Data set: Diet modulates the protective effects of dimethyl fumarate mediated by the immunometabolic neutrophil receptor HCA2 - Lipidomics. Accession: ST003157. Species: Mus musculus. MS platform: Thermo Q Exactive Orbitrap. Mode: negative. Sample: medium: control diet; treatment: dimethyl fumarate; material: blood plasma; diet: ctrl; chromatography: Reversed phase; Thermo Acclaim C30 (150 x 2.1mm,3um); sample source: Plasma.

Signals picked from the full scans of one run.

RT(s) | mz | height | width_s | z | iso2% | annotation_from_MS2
617 | 473.400 | 2.6e7 | 14 | 1 | 6 |
617 | 519.406 | 2.3e6 | 14 | - | - | C32H55O5-
617 | 816.520 | 1.2e6 | 17 | 1 | - |
617 | 752.524 | 1.1e6 | 14 | 1 | - | C42H76NO8P [M-H]-
621 | 748.529 | 1.5e7 | 14 | 1 | 12 | C43H76NO7P [M-H]-
621 | 1014.567 | 2.5e6 | 18 | 1 | 17 |
621 | 904.608 | 2.2e6 | 18 | 1 | - |
621 | 1082.555 | 8.1e5 | 20 | 1 | - |
621 | 664.329 | 8.0e5 | 18 | - | - |
621 | 1556.104 | 8.0e5 | 14 | - | - |
624 | 878.593 | 1.7e8 | 14 | 1 | 17 | PC 40:6, C48H84NO8P [M+HCOO]-
624 | 818.571 | 1.2e7 | 11 | 1 | 15 | C47H82NO8P [M-H]-
624 | 946.580 | 9.1e6 | 14 | 1 | 19 | C50H86NNaO12P-
624 | 1712.183 | 8.4e6 | 14 | 1 | 64 |
624 | 1780.170 | 2.7e6 | 14 | 1 | 67 |
624 | 892.607 | 1.8e6 | 18 | 1 | 18 |
624 | 1609.193 | 1.2e6 | 11 | 1 | 55 |
624 | 1848.157 | 1.2e6 | 14 | 1 | 72 |
624 | 1582.119 | 1.1e6 | 14 | 1 | - |
624 | 864.613 | 8.5e5 | 22 | 1 | - |
627 | 778.561 | 6.9e7 | 18 | 1 | 12 |
627 | 775.598 | 1.2e7 | 14 | 1 | 12 | SM 36:1;O2, C41H83N2O6P [M+HCOO]-
627 | 718.540 | 1.1e7 | 18 | 1 | 12 |
627 | 887.565 | 5.9e6 | 14 | 1 | 16 | PI 38:3, C47H85O13P [M-H]-
627 | 1612.150 | 5.6e6 | 14 | 1 | 58 |
627 | 788.582 | 4.6e6 | 18 | 1 | 12 |
627 | 715.576 | 3.3e6 | 14 | 1 | 11 | C40H80N2O6P-
627 | 846.548 | 2.4e6 | 18 | 1 | - |
627 | 1452.857 | 2.0e6 | 18 | 1 | 42 |
627 | 1680.139 | 1.7e6 | 14 | 1 | 55 |
627 | 582.511 | 1.4e6 | 14 | 1 | - |
627 | 1512.120 | 1.4e6 | 10 | 1 | 42 |
627 | 2445.738 | 8.9e5 | 11 | 1 | - |
631 | 824.545 | 1.2e7 | 18 | 1 | - |
631 | 1706.154 | 1.2e6 | 18 | 1 | - |
635 | 1538.135 | 4.4e6 | 15 | 1 | 44 |
635 | 1638.167 | 3.5e6 | 18 | 1 | - |
635 | 1426.842 | 2.7e6 | 18 | 1 | 33 |
635 | 698.514 | 2.6e6 | 15 | 1 | - | C39H74NO7P [M-H]-
635 | 1606.121 | 1.1e6 | 15 | 1 | 46 |
635 | 2297.706 | 8.8e5 | 14 | 1 | - |
638 | 804.577 | 2.7e8 | 18 | 1 | 13 |
638 | 744.556 | 3.8e7 | 18 | 1 | 11 |
638 | 1564.152 | 2.3e7 | 14 | 1 | 48 |
638 | 872.564 | 9.7e6 | 18 | 1 | 13 |
638 | 1632.139 | 5.3e6 | 18 | 1 | 53 |
638 | 2323.720 | 3.3e6 | 14 | 1 | 107 |
638 | 724.530 | 2.9e6 | 18 | 1 | 13 | C41H76NO7P [M-H]-
638 | 818.594 | 2.1e6 | 14 | 1 | - |
638 | 2391.706 | 1.7e6 | 14 | 1 | 105 |
638 | 848.602 | 1.1e6 | 18 | 1 | 14 |
642 | 899.565 | 2.2e6 | 14 | 1 | - | PI 39:4, C48H85O13P [M-H]-
642 | 1700.127 | 1.9e6 | 14 | 1 | 55 |
642 | 940.551 | 1.9e6 | 18 | - | - |
642 | 750.544 | 1.7e6 | 14 | 1 | - |
642 | 812.544 | 1.3e6 | 18 | 1 | - |
642 | 836.545 | 9.5e5 | 15 | - | - |
642 | 2461.698 | 9.3e5 | 14 | - | - |
645 | 1478.873 | 5.1e6 | 15 | 1 | 38 |
645 | 1590.166 | 2.9e6 | 15 | 1 | 41 |
645 | 827.629 | 1.9e6 | 15 | 1 | - | SM 40:3;O2, C45H87N2O6P [M+HCOO]-
645 | 1659.156 | 1.0e6 | 14 | - | - |
645 | 760.529 | 8.8e5 | 15 | 1 | - |
649 | 1614.167 | 8.7e6 | 15 | 1 | 57 |
649 | 2423.750 | 2.0e6 | 15 | 1 | 108 |
649 | 1682.158 | 1.5e6 | 21 | 1 | - |
649 | 808.552 | 9.5e5 | 18 | 1 | - |
653 | 854.593 | 4.7e8 | 18 | 1 | 15 | PC 38:4, C46H84NO8P [M+HCOO]-
653 | 1664.185 | 4.7e7 | 18 | 1 | 57 |
653 | 794.571 | 4.3e7 | 18 | 1 | 13 |
653 | 790.540 | 9.6e6 | 15 | 1 | 14 | PE 40:6, C45H78NO8P [M-H]-
653 | 2473.765 | 6.8e6 | 21 | 1 | - |
653 | 868.607 | 4.9e6 | 18 | 1 | 14 | PC 38:4, C46H84NO8P [M+CH3COO]-
653 | 800.546 | 3.5e6 | 15 | 1 | - |
653 | 898.618 | 1.8e6 | 18 | 1 | 14 |
653 | 801.612 | 1.4e6 | 18 | 1 | - | C43H85N2O6P [M+HCOO]-
653 | 844.565 | 1.3e6 | 21 | 1 | 44 |
653 | 1600.130 | 1.2e6 | 15 | - | - |
653 | 2449.765 | 1.2e6 | 11 | - | - |
653 | 871.577 | 8.8e5 | 21 | - | - |
657 | 922.580 | 1.3e7 | 21 | 1 | 14 | C48H86NNaO12P-
657 | 1732.171 | 5.9e6 | 21 | 1 | 56 |
657 | 2541.751 | 2.0e6 | 14 | 1 | - |
657 | 1690.199 | 1.4e6 | 21 | 1 | 58 |
660 | 880.607 | 7.9e6 | 24 | 1 | 18 | PC 40:5, C48H86NO8P [M+HCOO]-
660 | 832.552 | 4.1e6 | 13 | 1 | 19 |
660 | 990.567 | 2.8e6 | 13 | 1 | 16 |
660 | 1801.160 | 1.8e6 | 17 | - | - |
663 | 748.530 | 3.6e6 | 12 | 1 | - | C43H76NO7P [M-H]-
663 | 1452.857 | 1.1e6 | 12 | 1 | 42 |
666 | 1640.183 | 1.1e7 | 14 | 1 | 65 |
666 | 853.645 | 3.4e6 | 12 | - | - |
666 | 887.565 | 2.8e6 | 12 | 1 | 16 | PI 38:3, C47H85O13P [M-H]-
666 | 716.524 | 2.4e6 | 17 | 1 | - | PE 34:1, C39H76NO8P [M-H]-
666 | 1708.171 | 2.2e6 | 12 | 1 | 66 |
666 | 2493.757 | 8.6e5 | 12 | 1 | - |
669 | 2425.765 | 2.2e6 | 11 | 1 | - |
669 | 1590.169 | 9.6e5 | 16 | 1 | - |
672 | 830.594 | 6.1e8 | 16 | 1 | 14 | PC 36:2, C44H84NO8P [M+HCOO]-
672 | 1616.184 | 7.7e7 | 13 | 1 | 52 |
